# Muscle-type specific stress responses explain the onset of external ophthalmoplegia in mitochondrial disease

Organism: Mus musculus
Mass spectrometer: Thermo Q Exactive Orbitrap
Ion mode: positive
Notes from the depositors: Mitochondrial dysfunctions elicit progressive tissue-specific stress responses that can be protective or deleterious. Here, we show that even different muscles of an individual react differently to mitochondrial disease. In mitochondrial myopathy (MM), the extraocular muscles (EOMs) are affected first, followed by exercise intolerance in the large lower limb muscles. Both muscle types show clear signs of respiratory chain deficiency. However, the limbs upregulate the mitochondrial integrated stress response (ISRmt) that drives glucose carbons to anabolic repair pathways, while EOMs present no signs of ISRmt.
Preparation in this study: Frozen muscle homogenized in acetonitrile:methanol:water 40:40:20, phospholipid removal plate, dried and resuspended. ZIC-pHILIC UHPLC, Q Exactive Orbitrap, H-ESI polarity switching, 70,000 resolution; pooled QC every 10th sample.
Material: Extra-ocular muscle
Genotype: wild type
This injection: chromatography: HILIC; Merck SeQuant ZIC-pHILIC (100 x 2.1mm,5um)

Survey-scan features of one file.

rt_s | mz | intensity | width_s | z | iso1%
158 | 226.165 | 9.0e5 | 19 | - | -
158 | 151.112 | 7.7e5 | 26 | - | -
158 | 189.112 | 7.2e5 | 26 | - | -
158 | 185.154 | 6.8e5 | 30 | - | -
158 | 322.186 | 6.1e5 | 21 | - | -
158 | 210.113 | 4.6e5 | 31 | - | -
158 | 314.217 | 3.1e5 | 14 | - | -
159 | 117.091 | 1.6e6 | 15 | - | -
159 | 223.154 | 1.4e6 | 15 | - | -
159 | 278.186 | 1.4e6 | 26 | 2 | 30
159 | 59.049 | 1.3e6 | 19 | - | -
159 | 230.248 | 9.5e5 | 19 | - | -
159 | 336.202 | 8.8e5 | 20 | - | -
159 | 174.141 | 7.4e5 | 14 | - | -
159 | 173.137 | 4.7e5 | 20 | - | -
159 | 159.117 | 3.2e5 | 22 | - | -
159 | 175.146 | 3.1e5 | 19 | - | -
160 | 265.164 | 9.6e5 | 14 | - | -
160 | 174.142 | 9.4e5 | 21 | - | -
160 | 175.133 | 7.2e5 | 19 | - | -
160 | 113.096 | 4.1e5 | 29 | - | -
160 | 174.159 | 3.1e5 | 9 | - | -
162 | 292.175 | 1.6e6 | 21 | - | -
162 | 196.118 | 1.4e6 | 12 | - | -
162 | 179.091 | 1.3e6 | 12 | - | -
162 | 179.107 | 7.3e5 | 24 | - | -
162 | 268.175 | 7.2e5 | 17 | - | -
162 | 171.138 | 7.2e5 | 19 | - | -
162 | 267.180 | 3.3e5 | 9 | - | -
162 | 410.238 | 3.2e5 | 12 | - | -
162 | 161.096 | 2.7e5 | 14 | - | -
163 | 167.118 | 1.4e6 | 16 | - | -
163 | 109.101 | 1.1e6 | 30 | - | -
163 | 182.139 | 1.0e6 | 13 | - | -
163 | 190.144 | 9.0e5 | 15 | - | -
163 | 182.154 | 7.6e5 | 19 | - | -
163 | 220.118 | 6.8e5 | 27 | - | -
163 | 289.257 | 6.2e5 | 43 | - | -
163 | 103.075 | 5.7e5 | 24 | - | -
163 | 122.096 | 5.7e5 | 17 | - | -
163 | 243.123 | 5.7e5 | 38 | - | -
163 | 260.149 | 5.3e5 | 38 | - | -
163 | 218.175 | 5.0e5 | 31 | - | -
163 | 168.110 | 4.6e5 | 30 | - | -
163 | 490.285 | 4.2e5 | 10 | - | -
163 | 180.138 | 3.7e5 | 15 | - | -
163 | 162.091 | 3.5e5 | 14 | - | -
163 | 324.165 | 2.4e5 | 10 | - | -
164 | 238.120 | 1.7e6 | 20 | - | -
164 | 206.175 | 1.7e6 | 23 | - | -
164 | 292.212 | 1.2e6 | 20 | - | -
164 | 225.112 | 9.0e5 | 27 | - | -
164 | 212.164 | 8.5e5 | 17 | - | -
164 | 446.259 | 8.3e5 | 9 | - | -
164 | 327.201 | 8.1e5 | 12 | - | -
164 | 303.309 | 7.7e5 | 26 | - | -
164 | 188.092 | 6.2e5 | 27 | - | -
164 | 194.117 | 6.1e5 | 43 | - | -
164 | 278.160 | 5.7e5 | 31 | - | -
164 | 253.164 | 5.4e5 | 23 | - | -
164 | 167.070 | 5.2e5 | 42 | - | -
164 | 231.170 | 5.1e5 | 16 | - | -
164 | 329.243 | 3.7e5 | 12 | - | -
164 | 167.126 | 3.0e5 | 12 | - | -
164 | 306.264 | 2.7e5 | 14 | - | -
164 | 320.096 | 2.7e5 | 12 | - | -
165 | 152.107 | 1.1e6 | 20 | - | -
165 | 210.134 | 1.0e6 | 20 | - | -
165 | 146.118 | 6.7e5 | 26 | - | -
165 | 336.070 | 6.6e5 | 10 | - | -
165 | 182.081 | 5.1e5 | 22 | - | -
165 | 314.181 | 5.1e5 | 13 | - | -
165 | 401.177 | 4.8e5 | 24 | - | -
165 | 213.123 | 3.9e5 | 10 | - | -
165 | 287.149 | 3.5e5 | 28 | - | -
166 | 82.053 | 1.8e6 | 96 | - | -
166 | 158.118 | 1.7e6 | 23 | - | -
166 | 85.065 | 6.2e5 | 37 | - | -
166 | 140.107 | 6.1e5 | 23 | - | -
166 | 139.112 | 5.8e5 | 42 | - | -
166 | 205.107 | 4.4e5 | 21 | - | -
166 | 99.080 | 3.7e5 | 19 | - | -
167 | 274.289 | 6.9e5 | 6 | - | -
167 | 215.978 | 5.4e5 | 6 | - | -
167 | 58.065 | 5.0e5 | 27 | - | -
167 | 350.181 | 4.5e5 | 17 | - | -
167 | 176.107 | 4.4e5 | 10 | - | -
167 | 153.127 | 3.5e5 | 27 | - | -
167 | 198.025 | 3.2e5 | 10 | - | -
167 | 271.178 | 2.9e5 | 10 | - | -
167 | 83.085 | 2.8e5 | 5 | - | -
167 | 176.074 | 2.3e5 | 5 | - | -
169 | 343.172 | 1.6e6 | 13 | - | -
169 | 130.123 | 9.3e5 | 15 | - | -
169 | 129.127 | 9.1e5 | 9 | - | -
169 | 157.122 | 6.9e5 | 13 | - | -
169 | 235.117 | 6.2e5 | 30 | - | -
169 | 160.097 | 4.7e5 | 29 | - | -
169 | 196.154 | 4.4e5 | 17 | - | -
169 | 343.295 | 4.1e5 | 8 | - | -
169 | 175.096 | 4.0e5 | 24 | - | -
169 | 170.081 | 3.8e5 | 15 | - | -
170 | 199.123 | 1.7e6 | 12 | - | -
170 | 137.096 | 1.6e6 | 16 | - | -
170 | 179.128 | 1.4e6 | 12 | - | -
170 | 73.065 | 1.0e6 | 12 | - | -
170 | 180.102 | 7.4e5 | 31 | - | -
170 | 119.086 | 4.1e5 | 27 | - | -
170 | 199.107 | 3.7e5 | 15 | - | -
170 | 125.060 | 3.3e5 | 19 | - | -
170 | 57.070 | 3.3e5 | 14 | - | -
170 | 134.096 | 3.2e5 | 8 | - | -
170 | 253.155 | 2.6e5 | 23 | - | -
171 | 198.149 | 8.9e5 | 9 | - | -
171 | 260.258 | 7.9e5 | 14 | - | -
171 | 218.102 | 5.0e5 | 14 | - | -
171 | 307.175 | 4.3e5 | 10 | - | -
171 | 148.076 | 4.2e5 | 15 | - | -
171 | 196.170 | 3.3e5 | 14 | - | -
171 | 250.128 | 2.8e5 | 17 | - | -
171 | 464.285 | 2.8e5 | 9 | - | -
172 | 439.229 | 9.5e5 | 7 | - | -
172 | 185.081 | 8.7e5 | 40 | - | -
172 | 154.081 | 6.0e5 | 9 | - | -
172 | 261.225 | 5.9e5 | 13 | - | -
172 | 91.075 | 5.1e5 | 9 | - | -
172 | 324.202 | 4.5e5 | 7 | - | -
172 | 154.086 | 2.6e5 | 7 | - | -
173 | 152.084 | 1.7e6 | 10 | - | -
173 | 238.157 | 1.4e6 | 12 | - | -
173 | 402.233 | 1.3e6 | 8 | - | -
173 | 143.107 | 1.0e6 | 17 | - | -
173 | 211.096 | 7.4e5 | 10 | - | -
173 | 238.144 | 5.6e5 | 35 | - | -
173 | 134.073 | 5.5e5 | 6 | - | -
173 | 124.087 | 5.3e5 | 24 | - | -
173 | 233.102 | 4.5e5 | 12 | - | -
173 | 186.185 | 4.5e5 | 9 | - | -
173 | 314.233 | 4.3e5 | 9 | - | -
173 | 342.264 | 4.0e5 | 8 | - | -
173 | 200.145 | 2.6e5 | 5 | - | -
174 | 248.141 | 1.4e6 | 7 | - | -
174 | 95.085 | 1.3e6 | 7 | - | -
174 | 361.197 | 9.1e5 | 8 | - | -
174 | 220.154 | 7.8e5 | 34 | - | -
174 | 228.159 | 7.5e5 | 20 | - | -
174 | 254.115 | 6.3e5 | 9 | - | -
174 | 236.149 | 5.8e5 | 16 | - | -
174 | 308.170 | 5.1e5 | 20 | - | -
174 | 217.155 | 5.1e5 | 8 | - | -
174 | 318.227 | 4.7e5 | 8 | - | -
174 | 247.239 | 4.1e5 | 9 | - | -
174 | 248.113 | 4.0e5 | 15 | - | -
174 | 178.086 | 3.6e5 | 14 | - | -
174 | 198.112 | 3.4e5 | 26 | - | -
174 | 294.154 | 3.2e5 | 7 | - | -
174 | 225.132 | 2.2e5 | 29 | - | -
176 | 137.096 | 1.9e6 | 6 | - | -
176 | 193.157 | 1.7e6 | 8 | - | -
176 | 358.207 | 1.7e6 | 6 | - | -
176 | 59.049 | 1.5e6 | 10 | - | -
176 | 290.232 | 1.4e6 | 7 | - | -
176 | 239.139 | 1.4e6 | 28 | - | -
176 | 240.180 | 1.0e6 | 5 | - | -
176 | 296.170 | 9.0e5 | 10 | - | -
176 | 125.096 | 6.3e5 | 8 | - | -
176 | 264.144 | 4.7e5 | 15 | - | -
176 | 150.091 | 4.1e5 | 31 | - | -
176 | 164.107 | 4.1e5 | 26 | - | -
176 | 56.050 | 3.7e5 | 36 | - | -
176 | 162.112 | 3.5e5 | 21 | - | -
176 | 246.255 | 3.2e5 | 15 | - | -
176 | 168.138 | 3.1e5 | 16 | - | -
176 | 192.443 | 2.1e5 | 6 | - | -
177 | 253.128 | 1.9e6 | 6 | - | -
177 | 166.086 | 1.8e6 | 7 | - | -
177 | 177.112 | 1.8e6 | 7 | - | -
177 | 207.123 | 1.6e6 | 6 | - | -
177 | 160.133 | 1.5e6 | 6 | - | -
177 | 215.139 | 1.4e6 | 6 | - | -
177 | 221.170 | 1.4e6 | 13 | 2 | 30
177 | 224.149 | 1.3e6 | 6 | - | -
177 | 356.183 | 1.3e6 | 9 | - | -
177 | 142.086 | 1.3e6 | 9 | - | -
177 | 123.080 | 1.3e6 | 7 | - | -
177 | 152.128 | 1.2e6 | 7 | - | -
177 | 247.117 | 1.1e6 | 7 | - | -
177 | 156.102 | 9.7e5 | 15 | - | -
177 | 145.086 | 8.5e5 | 9 | - | -
177 | 192.145 | 8.3e5 | 10 | - | -
177 | 238.128 | 7.9e5 | 7 | - | -
177 | 116.107 | 7.8e5 | 27 | - | -
177 | 184.133 | 7.5e5 | 36 | - | -
177 | 143.070 | 7.3e5 | 7 | - | -
177 | 129.055 | 7.3e5 | 8 | - | -
177 | 215.091 | 7.0e5 | 12 | - | -
177 | 196.097 | 6.9e5 | 26 | - | -
177 | 197.081 | 6.8e5 | 8 | - | -
177 | 185.092 | 6.5e5 | 6 | - | -
177 | 316.248 | 6.4e5 | 8 | - | -
177 | 201.123 | 6.3e5 | 8 | - | -
177 | 192.123 | 6.2e5 | 9 | - | -
177 | 203.139 | 6.0e5 | 6 | - | -
177 | 182.118 | 5.8e5 | 22 | - | -
177 | 248.222 | 5.7e5 | 8 | - | -
177 | 297.154 | 5.4e5 | 5 | - | -
177 | 251.149 | 5.3e5 | 16 | - | -
177 | 304.212 | 4.1e5 | 6 | - | -
177 | 183.113 | 3.9e5 | 10 | - | -
177 | 71.049 | 3.4e5 | 14 | - | -
177 | 214.107 | 3.3e5 | 9 | - | -
177 | 194.081 | 3.3e5 | 6 | - | -
177 | 103.039 | 3.2e5 | 12 | - | -
177 | 70.065 | 3.1e5 | 37 | - | -
177 | 206.102 | 3.1e5 | 7 | - | -
177 | 352.196 | 2.9e5 | 5 | - | -
177 | 172.105 | 2.2e5 | 13 | - | -
178 | 129.091 | 1.8e6 | 8 | - | -
178 | 124.076 | 1.5e6 | 7 | - | -
178 | 174.113 | 1.5e6 | 9 | - | -
178 | 168.102 | 1.4e6 | 9 | - | -
178 | 162.058 | 1.3e6 | 9 | - | -
178 | 137.060 | 1.3e6 | 6 | - | -
178 | 200.128 | 1.2e6 | 6 | - | -
178 | 229.155 | 1.1e6 | 8 | - | -
178 | 180.069 | 1.0e6 | 8 | - | -
178 | 81.070 | 8.9e5 | 7 | - | -
178 | 210.149 | 8.9e5 | 15 | - | -
178 | 107.070 | 8.2e5 | 7 | - | -
178 | 148.060 | 7.5e5 | 8 | - | -
178 | 288.217 | 7.2e5 | 6 | - | -
178 | 193.107 | 6.2e5 | 6 | - | -
178 | 210.089 | 6.1e5 | 5 | - | -
178 | 206.085 | 5.8e5 | 5 | - | -
178 | 172.097 | 5.6e5 | 15 | - | -
178 | 116.071 | 5.4e5 | 16 | - | -
178 | 104.107 | 5.1e5 | 13 | - | -
178 | 131.070 | 5.1e5 | 30 | - | -
178 | 182.048 | 4.9e5 | 5 | - | -
178 | 310.222 | 4.9e5 | 8 | - | -
178 | 196.133 | 3.8e5 | 24 | - | -
178 | 378.071 | 3.5e5 | 6 | - | -
178 | 154.123 | 3.4e5 | 23 | - | -
178 | 109.065 | 3.2e5 | 7 | - | -
178 | 55.054 | 3.1e5 | 16 | - | -
179 | 223.118 | 1.4e6 | 9 | - | -
179 | 93.055 | 9.4e5 | 7 | - | -
179 | 132.102 | 9.3e5 | 44 | - | -
179 | 322.141 | 9.1e5 | 13 | - | -
179 | 144.102 | 8.0e5 | 19 | - | -
179 | 148.043 | 5.3e5 | 9 | - | -
179 | 99.044 | 3.4e5 | 15 | - | -
179 | 185.128 | 3.3e5 | 38 | - | -
179 | 258.170 | 2.9e5 | 5 | - | -
179 | 141.102 | 2.8e5 | 6 | - | -
180 | 102.091 | 1.1e6 | 30 | - | -
180 | 195.077 | 2.4e5 | 10 | - | -
180 | 163.096 | 1.8e5 | 9 | - | -
181 | 150.112 | 4.2e5 | 33 | - | -
181 | 82.065 | 3.5e5 | 26 | - | -
181 | 239.079 | 2.1e5 | 10 | - | -
182 | 226.084 | 9.0e5 | 40 | - | -
182 | 86.060 | 4.8e5 | 43 | - | -
182 | 336.070 | 3.3e5 | 6 | - | -
182 | 222.112 | 2.6e5 | 32 | - | -
182 | 376.342 | 2.3e5 | 13 | - | -
182 | 385.227 | 2.0e5 | 8 | - | -
182 | 228.232 | 2.0e5 | 26 | - | -
182 | 359.315 | 2.0e5 | 12 | - | -
182 | 134.073 | 1.8e5 | 9 | - | -
184 | 176.092 | 8.7e5 | 12 | - | -
184 | 214.090 | 5.5e5 | 43 | - | -
184 | 158.154 | 5.0e5 | 97 | - | -
184 | 159.065 | 4.8e5 | 14 | - | -
184 | 339.345 | 3.6e5 | 15 | - | -
184 | 146.980 | 3.0e5 | 28 | - | -
184 | 141.055 | 2.8e5 | 13 | - | -
184 | 59.073 | 1.8e5 | 15 | - | -
184 | 123.057 | 1.7e5 | 9 | - | -
184 | 716.473 | 1.6e5 | 21 | - | -
184 | 146.060 | 1.6e5 | 33 | - | -
184 | 57.070 | 1.4e5 | 10 | - | -
184 | 172.170 | 1.3e5 | 39 | - | -
184 | 344.175 | 1.2e5 | 9 | - | -
185 | 74.060 | 1.4e6 | 9 | - | -
185 | 145.122 | 1.3e5 | 12 | - | -
185 | 192.131 | 1.1e5 | 9 | - | -
185 | 284.197 | 1.0e5 | 37 | - | -
186 | 194.085 | 1.1e6 | 34 | - | -
186 | 90.055 | 6.4e5 | 113 | - | -
186 | 110.060 | 6.1e5 | 18 | - | -
186 | 138.066 | 4.4e5 | 29 | - | -
186 | 110.096 | 3.1e5 | 12 | - | -
186 | 298.097 | 2.7e5 | 13 | - | -
186 | 98.060 | 1.9e5 | 15 | - | -
186 | 97.991 | 1.5e5 | 19 | - | -
186 | 83.049 | 1.4e5 | 14 | - | -
186 | 197.154 | 1.2e5 | 36 | - | -
186 | 87.080 | 1.2e5 | 22 | - | -
186 | 213.148 | 1.2e5 | 9 | - | -
186 | 229.143 | 1.0e5 | 28 | - | -
186 | 229.107 | 1.0e5 | 21 | - | -
186 | 322.186 | 9.0e4 | 8 | - | -
188 | 139.018 | 3.5e5 | 30 | - | -
188 | 212.164 | 9.9e4 | 7 | - | -
188 | 118.122 | 9.6e4 | 14 | - | -
189 | 132.066 | 1.3e5 | 28 | - | -
189 | 73.016 | 1.0e5 | 55 | - | -
192 | 123.040 | 2.3e5 | 22 | - | -
192 | 214.144 | 1.1e5 | 14 | - | -
192 | 166.053 | 1.1e5 | 22 | - | -
192 | 200.145 | 1.1e5 | 13 | - | -
192 | 162.091 | 1.0e5 | 8 | - | -
192 | 137.046 | 1.0e5 | 15 | - | -
192 | 227.164 | 9.0e4 | 6 | - | -
193 | 140.071 | 1.7e5 | 21 | - | -
193 | 192.174 | 1.7e5 | 9 | - | -
193 | 163.075 | 8.9e4 | 12 | - | -
194 | 316.248 | 1.7e5 | 12 | - | -
194 | 118.082 | 1.5e5 | 7 | - | -
194 | 315.158 | 9.2e4 | 11 | - | -
195 | 250.051 | 6.5e5 | 41 | - | -
195 | 136.022 | 5.0e5 | 166 | - | -
195 | 118.091 | 1.4e5 | 14 | - | -
195 | 304.175 | 1.1e5 | 29 | - | -
195 | 309.227 | 9.6e4 | 13 | - | -
195 | 226.180 | 8.8e4 | 27 | - | -
196 | 220.118 | 8.1e5 | 18 | - | -
196 | 214.155 | 1.6e5 | 21 | - | -
196 | 210.196 | 1.1e5 | 11 | - | -
196 | 152.079 | 1.0e5 | 12 | - | -
196 | 118.065 | 1.0e5 | 14 | - | -
196 | 221.102 | 1.0e5 | 13 | - | -
196 | 536.165 | 8.4e4 | 5 | - | -
198 | 234.077 | 4.1e5 | 49 | - | -
198 | 143.082 | 1.2e5 | 32 | - | -
198 | 182.048 | 1.2e5 | 16 | - | -
198 | 308.170 | 1.1e5 | 7 | - | -
198 | 137.071 | 8.9e4 | 21 | - | -
198 | 256.165 | 8.8e4 | 15 | - | -
199 | 224.128 | 1.2e6 | 47 | - | -
199 | 201.112 | 3.1e5 | 7 | - | -
199 | 164.067 | 1.2e5 | 32 | - | -
199 | 188.092 | 1.1e5 | 27 | - | -
200 | 112.087 | 6.5e5 | 41 | - | -
200 | 72.081 | 5.7e5 | 39 | - | -
200 | 113.107 | 3.2e5 | 12 | - | -
200 | 115.123 | 2.2e5 | 6 | - | -
200 | 212.118 | 1.7e5 | 49 | - | -
200 | 182.165 | 1.3e5 | 33 | - | -
200 | 312.201 | 1.3e5 | 9 | - | -
200 | 111.092 | 1.2e5 | 22 | - | -
200 | 121.101 | 1.0e5 | 16 | - | -
200 | 335.170 | 9.5e4 | 14 | - | -
200 | 67.054 | 9.3e4 | 12 | - | -
200 | 99.080 | 8.5e4 | 20 | - | -
201 | 211.152 | 1.4e5 | 22 | - | -
201 | 192.077 | 1.2e5 | 14 | - | -
201 | 193.107 | 9.0e4 | 16 | - | -
202 | 290.160 | 1.5e5 | 34 | - | -
202 | 209.078 | 1.2e5 | 19 | - | -
202 | 225.052 | 1.2e5 | 23 | - | -
204 | 132.077 | 1.1e5 | 34 | - | -
204 | 138.055 | 9.6e4 | 29 | - | -
204 | 274.165 | 9.6e4 | 37 | - | -
204 | 270.097 | 9.4e4 | 39 | - | -
204 | 334.186 | 8.6e4 | 11 | - | -
205 | 123.049 | 1.9e5 | 7 | - | -
205 | 222.124 | 1.5e5 | 16 | - | -
205 | 280.139 | 1.4e5 | 19 | - | -
205 | 221.138 | 1.2e5 | 14 | - | -
205 | 218.243 | 1.1e5 | 27 | - | -
205 | 218.177 | 1.1e5 | 21 | - | -
206 | 218.200 | 6.7e5 | 35 | - | -
206 | 223.056 | 4.9e5 | 41 | - | -
206 | 219.209 | 3.6e5 | 25 | - | -
206 | 123.049 | 2.6e5 | 16 | - | -
206 | 139.123 | 2.3e5 | 37 | - | -
206 | 205.127 | 2.0e5 | 20 | - | -
206 | 153.101 | 9.0e4 | 21 | - | -
207 | 188.100 | 1.7e5 | 21 | - | -
207 | 212.059 | 1.1e5 | 23 | - | -
207 | 255.065 | 1.0e5 | 21 | - | -
208 | 131.162 | 1.2e5 | 53 | - | -
208 | 215.103 | 9.2e4 | 9 | - | -
209 | 176.165 | 3.1e5 | 20 | - | -
209 | 378.071 | 2.0e5 | 14 | - | -
209 | 402.212 | 8.5e4 | 7 | - | -
211 | 201.109 | 5.7e5 | 18 | - | -
211 | 74.060 | 4.4e5 | 8 | - | -
211 | 419.315 | 1.8e5 | 59 | - | -
211 | 218.232 | 1.5e5 | 16 | - | -
211 | 218.298 | 1.2e5 | 34 | - | -
211 | 227.087 | 1.2e5 | 15 | - | -
211 | 227.175 | 1.2e5 | 21 | - | -
211 | 57.070 | 1.2e5 | 19 | - | -
211 | 118.091 | 1.1e5 | 11 | - | -
211 | 142.159 | 8.9e4 | 11 | - | -
212 | 218.220 | 8.2e5 | 16 | - | -
212 | 123.051 | 3.9e5 | 7 | - | -
